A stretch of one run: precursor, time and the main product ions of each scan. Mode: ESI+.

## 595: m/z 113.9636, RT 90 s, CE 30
LARGE: 51.295 56.634 59.230 60.225 65.354 69.908 86.391 89.216 97.424 97.691 99.645 102.460 109.927

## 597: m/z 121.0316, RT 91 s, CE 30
LARGE: 53.882 70.776 79.439 81.185 86.410 97.425

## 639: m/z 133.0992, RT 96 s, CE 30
LARGE: 86.096 87.100
MEDIUM: 76.841 83.101

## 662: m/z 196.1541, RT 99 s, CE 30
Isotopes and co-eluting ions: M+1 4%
LARGE: 89.060 90.063 130.982 150.055 178.167
MEDIUM: 69.070 119.952 189.812

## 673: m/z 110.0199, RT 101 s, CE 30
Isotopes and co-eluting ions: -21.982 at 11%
LARGE: 50.844 69.842 73.429 94.312 97.426 103.442

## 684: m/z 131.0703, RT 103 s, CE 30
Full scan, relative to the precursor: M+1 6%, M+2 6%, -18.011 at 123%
LARGE: 69.003 73.044 80.938 86.097

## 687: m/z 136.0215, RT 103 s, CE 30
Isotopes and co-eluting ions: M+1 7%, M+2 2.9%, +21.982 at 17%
LARGE: 90.439 136.021
MEDIUM: 70.186 71.436 79.921 87.366 98.426

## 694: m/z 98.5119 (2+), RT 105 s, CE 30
LARGE: 79.054 81.070
MEDIUM: 53.039 55.055 56.943 57.935 69.034 70.066 71.050 72.938 87.004 97.009 113.964 116.995

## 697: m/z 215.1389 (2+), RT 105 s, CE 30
LARGE: 70.066
MEDIUM: 72.081 169.133 215.139
SMALL: 53.709 70.238 70.420 86.097 116.071 169.338 189.265 319.657 380.637

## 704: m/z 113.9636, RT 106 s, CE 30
LARGE: 53.904 78.483 80.825 83.140 95.422 97.424

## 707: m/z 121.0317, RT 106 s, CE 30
LARGE: 54.909 69.941 71.033 75.080 79.893 80.973 84.030 93.980 94.962 100.050 112.063 112.913 114.110 114.902

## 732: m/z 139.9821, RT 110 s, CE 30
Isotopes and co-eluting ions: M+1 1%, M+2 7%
LARGE: 68.593 97.426 116.966 139.982
MEDIUM: 52.518 60.836 66.216 80.945

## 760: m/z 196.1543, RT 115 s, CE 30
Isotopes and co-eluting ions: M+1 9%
LARGE: 73.885 89.060 90.063 103.039 121.049 137.133 192.974

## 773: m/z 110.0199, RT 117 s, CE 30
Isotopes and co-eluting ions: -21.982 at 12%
LARGE: 60.954 73.713 78.565 97.424

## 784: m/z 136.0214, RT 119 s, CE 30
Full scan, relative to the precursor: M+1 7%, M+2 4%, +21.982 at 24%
LARGE: 70.186 136.021
MEDIUM: 55.069 81.067 96.412

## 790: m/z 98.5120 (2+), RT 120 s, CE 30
LARGE: 81.070
MEDIUM: 55.055 56.943 57.935 70.066 71.049 72.938 79.054 87.004 97.009 98.512 113.964 116.995 131.974

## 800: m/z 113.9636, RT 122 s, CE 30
LARGE: 69.732 82.286 90.083 97.426

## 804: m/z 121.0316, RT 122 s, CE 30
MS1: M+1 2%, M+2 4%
LARGE: 56.325 57.037 76.840 97.424 118.239

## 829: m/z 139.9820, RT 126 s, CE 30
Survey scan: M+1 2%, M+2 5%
LARGE: 68.582 68.586 97.425 116.966 139.982
MEDIUM: 50.317 50.581 84.322 90.296 90.302 103.606 111.969

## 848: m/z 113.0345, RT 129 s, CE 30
LARGE: 54.136 64.743 70.542 71.845 74.977 77.297

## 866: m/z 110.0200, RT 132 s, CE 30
LARGE: 57.971 67.038 68.393 69.141 69.144 76.150 95.939 97.423

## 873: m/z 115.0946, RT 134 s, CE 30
LARGE: 51.735 54.838 62.694 69.420 84.773

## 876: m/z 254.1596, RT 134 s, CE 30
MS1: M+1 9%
LARGE: 81.033 84.081 87.044 98.984 144.834 175.123 209.101

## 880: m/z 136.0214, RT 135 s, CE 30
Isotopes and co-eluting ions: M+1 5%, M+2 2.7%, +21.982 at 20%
LARGE: 70.187 136.021
MEDIUM: 51.085 55.411 69.897 100.821 126.302

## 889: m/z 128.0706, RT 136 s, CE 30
LARGE: 62.204 63.680 64.555 68.615 94.858 97.425

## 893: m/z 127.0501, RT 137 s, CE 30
LARGE: 50.283 58.318 65.543 70.173 114.253

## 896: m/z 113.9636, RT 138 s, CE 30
LARGE: 51.468 53.362 69.735 83.082 83.251 91.896

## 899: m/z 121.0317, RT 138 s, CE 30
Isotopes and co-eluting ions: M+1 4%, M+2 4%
LARGE: 59.661 88.185 95.600 99.092

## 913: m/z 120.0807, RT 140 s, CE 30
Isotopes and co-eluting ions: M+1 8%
LARGE: 59.674 64.602

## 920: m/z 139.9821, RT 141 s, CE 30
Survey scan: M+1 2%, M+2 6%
LARGE: 116.966 139.982
MEDIUM: 64.273 70.789 72.378 72.735 80.793 80.945 82.683

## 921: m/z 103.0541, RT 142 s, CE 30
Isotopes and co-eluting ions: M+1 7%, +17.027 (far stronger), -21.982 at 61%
LARGE: 51.625 64.136 67.480 69.673 72.353

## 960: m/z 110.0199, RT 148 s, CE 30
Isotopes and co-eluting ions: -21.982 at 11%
LARGE: 55.947 69.141 69.144 72.939 81.309 91.940 97.425

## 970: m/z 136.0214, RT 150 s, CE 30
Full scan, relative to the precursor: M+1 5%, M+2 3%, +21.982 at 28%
LARGE: 69.023 97.425 136.021
MEDIUM: 53.445 58.209 80.868 106.741

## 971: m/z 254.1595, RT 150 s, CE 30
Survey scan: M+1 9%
LARGE: 69.018 69.021 87.044 98.984 195.112 238.118
MEDIUM: 73.925 98.998 107.095

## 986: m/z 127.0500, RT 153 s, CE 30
LARGE: 51.908 85.906 88.026 121.955

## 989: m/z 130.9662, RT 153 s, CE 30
LARGE: 52.571 69.676 97.425 103.589

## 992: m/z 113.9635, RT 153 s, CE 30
LARGE: 63.742 69.735 69.993 96.637 97.535

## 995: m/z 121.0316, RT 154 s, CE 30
LARGE: 57.711 61.931 89.055 116.391

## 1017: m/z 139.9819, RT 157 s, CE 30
LARGE: 116.966 139.982
MEDIUM: 52.741 61.386 76.002 106.490 121.571 135.713

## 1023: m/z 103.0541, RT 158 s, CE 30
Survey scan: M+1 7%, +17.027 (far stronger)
LARGE: 52.184 53.775 69.493 70.187 77.283 97.426

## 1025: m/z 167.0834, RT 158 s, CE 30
LARGE: 121.084
MEDIUM: 120.081
SMALL: 104.057 108.052 122.087 132.052 150.063

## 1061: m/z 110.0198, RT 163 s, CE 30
LARGE: 68.783 69.429 97.424

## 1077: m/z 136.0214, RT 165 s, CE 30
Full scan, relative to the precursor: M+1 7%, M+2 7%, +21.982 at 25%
LARGE: 136.022
MEDIUM: 58.480 60.357 68.567 70.935 110.782

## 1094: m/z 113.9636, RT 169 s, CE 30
LARGE: 58.657 69.066 69.735 93.948 97.425 111.223 111.702

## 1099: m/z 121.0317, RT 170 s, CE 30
LARGE: 56.406 58.205 70.159 73.703 94.702 97.024

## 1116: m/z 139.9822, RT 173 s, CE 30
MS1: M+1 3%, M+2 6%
LARGE: 116.966 139.982
MEDIUM: 69.026 76.110

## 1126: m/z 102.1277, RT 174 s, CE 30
LARGE: 70.785

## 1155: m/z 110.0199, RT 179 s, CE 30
LARGE: 59.616 78.468 99.106 103.461

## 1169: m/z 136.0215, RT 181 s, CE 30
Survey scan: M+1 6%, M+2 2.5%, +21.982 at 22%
LARGE: 69.899 136.021
MEDIUM: 55.071 56.416 65.497 86.522 97.426

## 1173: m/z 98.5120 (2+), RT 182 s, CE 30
LARGE: 81.070
MEDIUM: 53.039 55.055 56.943 57.935 69.024 70.065 71.050 72.938 79.054 87.004 90.948 113.964 131.974

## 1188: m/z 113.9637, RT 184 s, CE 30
LARGE: 68.896 70.756 75.935 97.425

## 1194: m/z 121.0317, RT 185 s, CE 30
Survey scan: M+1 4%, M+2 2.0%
LARGE: 54.347 70.238 97.425

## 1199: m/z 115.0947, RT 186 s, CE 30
LARGE: 77.656 110.351

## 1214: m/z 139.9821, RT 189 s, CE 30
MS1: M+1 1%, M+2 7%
LARGE: 116.966 139.982
MEDIUM: 52.484 54.578 67.109 87.590 100.362 105.461

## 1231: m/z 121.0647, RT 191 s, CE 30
LARGE: 58.633 70.784 83.616 115.712

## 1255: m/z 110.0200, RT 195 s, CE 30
LARGE: 60.300 74.154 95.878 106.720

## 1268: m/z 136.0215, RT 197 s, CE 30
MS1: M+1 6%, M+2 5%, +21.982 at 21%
LARGE: 69.901 97.426 136.022
MEDIUM: 50.340 52.292 55.567 57.302 70.974 82.845 84.657

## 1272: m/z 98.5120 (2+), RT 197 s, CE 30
LARGE: 81.070
MEDIUM: 55.055 57.935 69.025 70.066 71.050 72.938 79.055 87.004 90.948 98.512 113.964 116.995 131.974

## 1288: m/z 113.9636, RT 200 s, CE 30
LARGE: 50.218 58.998 69.410 69.413 81.949 97.425 102.347

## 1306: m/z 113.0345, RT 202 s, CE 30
LARGE: 74.247 109.094

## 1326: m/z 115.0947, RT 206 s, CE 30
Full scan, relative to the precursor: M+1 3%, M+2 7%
LARGE: 97.425 111.135

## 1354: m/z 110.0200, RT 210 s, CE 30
LARGE: 53.000 70.262 70.481 78.222 97.428 102.180

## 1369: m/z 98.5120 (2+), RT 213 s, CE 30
LARGE: 81.070
MEDIUM: 53.039 55.055 57.935 69.025 70.066 71.050 72.938 79.055 87.004 97.010 113.964 116.995 131.974

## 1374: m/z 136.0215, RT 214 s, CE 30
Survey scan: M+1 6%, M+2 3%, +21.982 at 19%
LARGE: 97.426 110.206 136.021
MEDIUM: 57.326 71.665 118.913

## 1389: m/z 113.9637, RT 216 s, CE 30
LARGE: 53.765 66.081 80.256 80.763

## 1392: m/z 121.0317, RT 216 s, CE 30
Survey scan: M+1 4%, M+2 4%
LARGE: 89.159 90.334 97.424 98.831

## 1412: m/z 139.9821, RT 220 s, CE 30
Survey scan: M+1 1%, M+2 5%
LARGE: 116.966 139.982
MEDIUM: 51.455 79.538 80.945 97.426

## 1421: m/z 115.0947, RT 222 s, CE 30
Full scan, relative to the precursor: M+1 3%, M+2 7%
LARGE: 58.617 97.424

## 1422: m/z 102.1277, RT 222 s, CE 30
LARGE: 77.231

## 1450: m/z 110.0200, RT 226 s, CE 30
LARGE: 53.910 69.021 96.713 97.423
MEDIUM: 66.617 82.997 96.837 101.826

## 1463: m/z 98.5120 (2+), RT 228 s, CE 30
LARGE: 79.055 81.070
MEDIUM: 55.055 56.943 57.935 70.065 71.050 72.938 87.004 98.512 113.964 116.972 116.994 131.974

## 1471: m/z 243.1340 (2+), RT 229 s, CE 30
LARGE: 84.045 86.096 132.102 197.128
MEDIUM: 70.065 243.134
SMALL: 57.127 69.166 69.169 97.424 99.035 129.066 141.066 198.132

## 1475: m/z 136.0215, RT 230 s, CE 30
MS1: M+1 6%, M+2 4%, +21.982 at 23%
LARGE: 69.624 97.427 136.021
MEDIUM: 51.408 59.800 62.297 62.879 67.560 97.422

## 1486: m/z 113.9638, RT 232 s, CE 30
LARGE: 58.307 68.071 68.123 82.261 95.859 96.631 97.426 99.598

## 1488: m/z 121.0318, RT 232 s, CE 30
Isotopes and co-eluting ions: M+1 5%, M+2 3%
LARGE: 68.450 97.426
MEDIUM: 64.713 73.764 110.649

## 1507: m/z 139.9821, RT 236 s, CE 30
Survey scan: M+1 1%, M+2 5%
LARGE: 116.966 139.982
MEDIUM: 52.839 64.771 69.496 80.945 99.553 108.467

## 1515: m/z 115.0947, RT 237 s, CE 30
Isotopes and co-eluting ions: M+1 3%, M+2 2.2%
LARGE: 50.983 56.643 83.826

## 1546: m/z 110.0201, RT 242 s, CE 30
LARGE: 79.510 97.398 107.403

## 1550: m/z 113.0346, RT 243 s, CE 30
LARGE: 52.701 61.440 68.600 68.604 69.098 82.514 97.422 97.428 98.447 99.584

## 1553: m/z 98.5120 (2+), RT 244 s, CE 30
LARGE: 81.070
MEDIUM: 53.039 55.055 56.050 57.034 57.935 70.066 71.050 72.937 79.054 87.004 113.964 116.995 131.974

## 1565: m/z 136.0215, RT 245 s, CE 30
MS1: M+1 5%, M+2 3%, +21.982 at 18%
LARGE: 136.021
MEDIUM: 70.103 73.045 95.050 99.965

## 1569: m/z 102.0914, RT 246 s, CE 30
LARGE: 50.651 65.239 70.787 70.791 76.085 84.724 87.696 87.937 98.436

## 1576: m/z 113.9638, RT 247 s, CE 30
LARGE: 54.063 70.261 75.130 95.183

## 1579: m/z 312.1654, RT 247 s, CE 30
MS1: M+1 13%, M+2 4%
LARGE: 70.066 75.924 116.071 139.117 180.087 230.787 312.163

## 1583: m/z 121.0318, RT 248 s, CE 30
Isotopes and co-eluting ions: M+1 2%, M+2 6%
LARGE: 62.214 65.266 68.469 68.473 86.607 88.350 97.426 106.106

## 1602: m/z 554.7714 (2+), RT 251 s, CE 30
LARGE: 84.081 126.055 138.055 168.066 204.087 887.443
MEDIUM: 84.045 144.065 186.076 309.181 399.235 702.376 888.451 905.453

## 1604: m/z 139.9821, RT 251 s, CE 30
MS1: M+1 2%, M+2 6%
LARGE: 116.966 139.982
MEDIUM: 55.021 107.136

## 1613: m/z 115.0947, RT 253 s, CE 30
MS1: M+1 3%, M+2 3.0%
LARGE: 68.572 97.424
MEDIUM: 52.893 53.858 59.987

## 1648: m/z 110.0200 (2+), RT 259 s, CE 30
LARGE: 50.073 51.450 54.246 56.174 57.019 88.704

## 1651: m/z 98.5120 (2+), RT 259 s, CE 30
LARGE: 81.070
MEDIUM: 55.055 56.050 57.034 57.935 70.066 71.050 72.938 79.055 87.004 96.009 113.964 116.973 131.974

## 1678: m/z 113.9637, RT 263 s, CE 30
LARGE: 68.601 71.364 97.426 104.022

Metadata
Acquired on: Thermo Scientific Q Exactive Plus
